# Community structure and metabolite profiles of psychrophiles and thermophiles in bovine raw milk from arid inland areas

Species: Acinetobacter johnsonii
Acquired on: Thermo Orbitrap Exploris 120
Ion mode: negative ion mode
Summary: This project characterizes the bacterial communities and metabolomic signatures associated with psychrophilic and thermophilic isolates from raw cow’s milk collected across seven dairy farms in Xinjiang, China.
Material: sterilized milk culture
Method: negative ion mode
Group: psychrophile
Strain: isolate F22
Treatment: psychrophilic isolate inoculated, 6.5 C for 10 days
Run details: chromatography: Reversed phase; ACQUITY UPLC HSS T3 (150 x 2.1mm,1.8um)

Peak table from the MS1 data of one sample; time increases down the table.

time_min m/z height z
4.73 387.9792 3.9e4 -
4.73 300.9666 3.3e4 -
4.73 241.1087 1.2e4 -
4.73 348.9595 1.1e4 -
4.73 159.8924 1.1e4 -
4.73 327.9673 1.0e4 -
4.73 256.0734 1.4e5 -
4.73 123.9025 8.2e4 -
4.73 330.1570 4.2e4 -
4.73 310.1053 2.7e4 -
4.73 144.9162 2.4e4 -
4.73 200.9868 2.0e4 -
4.73 306.1199 1.4e4 -
4.73 491.1237 1.1e4 -
4.74 309.9928 1.0e5 -
4.74 327.1645 2.7e4 -
4.74 508.9559 1.5e4 -
4.74 323.0483 1.4e4 -
4.74 546.0660 1.3e4 -
4.74 186.1141 1.1e4 -
4.74 353.0145 1.7e4 -
4.74 148.9192 1.1e4 -
4.74 131.0911 1.0e4 -
4.74 177.8957 9.9e3 -
4.74 399.2761 9.6e3 -
4.74 185.0097 1.2e4 -
4.74 272.8744 1.2e4 -
4.75 129.0561 1.2e5 -
4.75 705.3002 9.2e4 1
4.75 135.8952 6.7e4 -
4.75 432.9766 2.1e4 -
4.75 369.2404 1.8e4 -
4.75 110.0252 1.3e4 -
4.75 126.0313 1.3e4 -
4.75 196.9106 6.1e4 -
4.75 429.9814 3.2e4 -
4.75 350.8613 2.8e4 -
4.75 409.0973 2.5e4 -
4.75 229.1815 1.3e4 -
4.75 339.7969 1.2e4 -
4.75 133.0511 1.1e4 -
4.75 298.2478 1.0e4 -
4.76 175.0503 1.8e4 -
4.76 402.9305 1.2e4 -
4.76 199.0981 1.1e4 -
4.76 768.2953 1.0e4 -
4.76 229.1452 9.5e3 -
4.77 327.2187 2.2e4 -
4.77 257.0776 3.1e4 -
4.77 295.1559 2.7e4 -
4.77 267.0737 2.0e4 -
4.77 299.0993 1.8e4 -
4.77 213.1501 1.6e4 -
4.77 194.9247 1.5e4 -
4.77 229.0511 1.1e4 -
4.77 197.0223 1.1e4 -
4.77 125.0360 1.0e4 -
4.78 333.0234 4.3e4 -
4.78 276.9324 1.1e4 -
4.78 323.2236 1.1e4 -
4.78 161.0503 1.0e4 -
4.78 341.1098 9.9e3 -
4.78 337.7974 1.8e4 -
4.78 324.0222 1.2e4 -
4.78 157.0874 1.0e4 -
4.79 306.9989 3.2e4 -
4.79 238.0728 2.5e4 -
4.79 206.1555 1.9e4 -
4.79 587.1106 1.9e4 -
4.79 543.0156 1.7e4 -
4.79 573.2359 1.5e4 -
4.79 221.0319 1.5e4 -
4.79 310.9898 4.6e4 -
4.79 242.9442 2.8e4 -
4.79 124.9884 1.3e4 -
4.79 156.0671 1.3e4 -
4.79 512.9679 1.1e4 -
4.79 163.0616 9.6e3 -
4.80 277.1453 1.3e5 1
4.80 101.0248 9.5e4 -
4.80 283.1018 3.8e4 -
4.80 377.0706 2.5e4 -
4.80 325.1488 2.2e4 -
4.80 545.0651 2.2e4 -
4.80 244.9648 1.2e4 -
4.80 408.9188 1.1e4 -
4.80 430.9779 1.3e5 1
4.80 239.0680 1.2e5 1
4.80 443.0895 3.5e4 1
4.80 194.8970 3.1e4 -
4.80 271.1923 2.5e4 -
4.80 164.0722 1.4e4 -
4.80 102.9341 1.3e4 -
4.80 155.0467 1.3e4 -
4.80 201.1137 1.2e4 -
4.80 307.1924 1.0e4 -
4.80 539.0770 9.7e3 -
4.81 651.1231 6.5e4 1
4.81 230.9095 2.6e4 -
4.81 286.9769 2.3e4 -
4.81 105.0197 1.6e4 -
4.81 111.0092 1.4e4 -
4.81 123.0092 1.3e4 -
4.81 151.0617 1.2e4 -
4.81 213.1137 1.0e4 -
4.81 209.0676 8.4e4 -
4.81 287.2238 1.6e4 -
4.81 529.1265 1.2e4 -
4.82 353.0003 2.6e4 -
4.82 227.1659 1.4e4 -
4.82 426.9690 1.3e4 -
4.82 330.8399 1.1e4 -
4.82 187.1093 1.0e4 -
4.82 240.9336 9.5e3 -
4.82 329.2342 3.5e4 -
4.82 283.1111 1.5e4 -
4.83 481.1094 1.3e4 -
4.83 178.9035 1.2e4 -
4.83 197.1189 1.0e4 -
4.83 127.0404 1.0e4 -
4.83 402.9302 1.0e4 -
4.83 208.9352 6.9e4 -
4.83 425.1043 2.5e4 -
4.83 197.9103 1.6e4 -
4.83 642.0942 1.4e4 -
4.83 334.7985 1.3e4 -
4.83 595.3735 1.2e4 -
4.83 129.0561 1.0e5 -
4.83 227.0721 4.1e4 -
4.83 245.0444 2.5e4 -
4.83 454.8839 1.3e4 -
4.84 539.1468 4.5e4 -
4.84 210.9322 3.2e4 -
4.84 398.9866 1.7e4 -
4.84 164.0358 1.6e4 -
4.84 227.1295 1.2e4 -
4.84 714.5103 1.2e4 -
4.84 457.0264 1.0e4 -
4.85 383.0093 1.9e4 -
4.85 298.2478 1.2e4 -
4.85 205.0359 1.1e4 -
4.85 301.2394 1.1e4 -
4.85 285.2080 4.5e4 -
4.85 246.8871 3.7e4 -
4.85 194.9181 3.2e4 -
4.85 215.1658 1.7e4 -
4.85 251.1660 1.1e4 -
4.85 363.0431 1.0e4 -
4.85 112.0044 9.9e3 -
4.85 286.9127 9.7e3 -
4.86 114.9351 9.2e4 -
4.86 103.0041 1.2e4 -
4.86 329.1533 1.0e4 -
4.86 260.9422 9.8e3 -
4.86 223.1345 1.7e4 -
4.86 394.1046 1.5e4 -
4.86 155.9943 1.4e4 -
4.86 199.0982 1.1e4 -
4.86 425.1979 9.9e3 -
4.87 287.1225 3.4e4 -
4.87 288.0454 1.2e4 -
4.87 158.9939 1.2e4 -
4.87 355.2499 1.2e4 -
4.87 102.9572 1.2e4 -
4.87 305.1769 1.1e4 -
4.87 444.9754 3.5e4 -
4.87 282.1177 1.8e4 -
4.87 281.1433 1.3e4 -
4.87 380.9772 1.1e4 -
4.88 283.0688 1.6e5 1
4.88 393.1021 5.6e4 -
4.88 132.8682 3.9e4 -
4.88 437.2921 3.8e4 1
4.88 194.8946 3.1e4 -
4.88 402.9307 1.2e4 -
4.88 184.9733 1.2e4 -
4.88 356.1725 1.1e4 -
4.88 200.8815 1.1e4 -
4.88 673.4833 9.8e3 -
4.88 263.1296 6.7e4 1
4.88 283.1923 4.6e4 -
4.88 905.4938 3.1e4 1
4.88 869.5175 2.4e4 1
4.88 327.1645 2.0e4 -
4.88 340.7968 1.8e4 -
4.88 241.1453 1.8e4 -
4.88 208.9615 1.1e4 -
4.88 166.9248 1.0e4 -
4.88 229.1093 9.8e3 -
4.89 194.9166 3.4e4 -
4.89 125.0360 1.1e4 -
4.89 313.2395 5.4e4 1
4.89 311.1875 1.3e4 -
4.89 151.0617 1.2e4 -
4.90 269.1226 1.1e5 -
4.90 109.0299 1.2e4 -
4.90 213.1501 1.2e4 -
4.90 244.9982 9.9e3 -
4.90 341.1800 3.4e4 1
4.90 140.0358 1.4e4 -
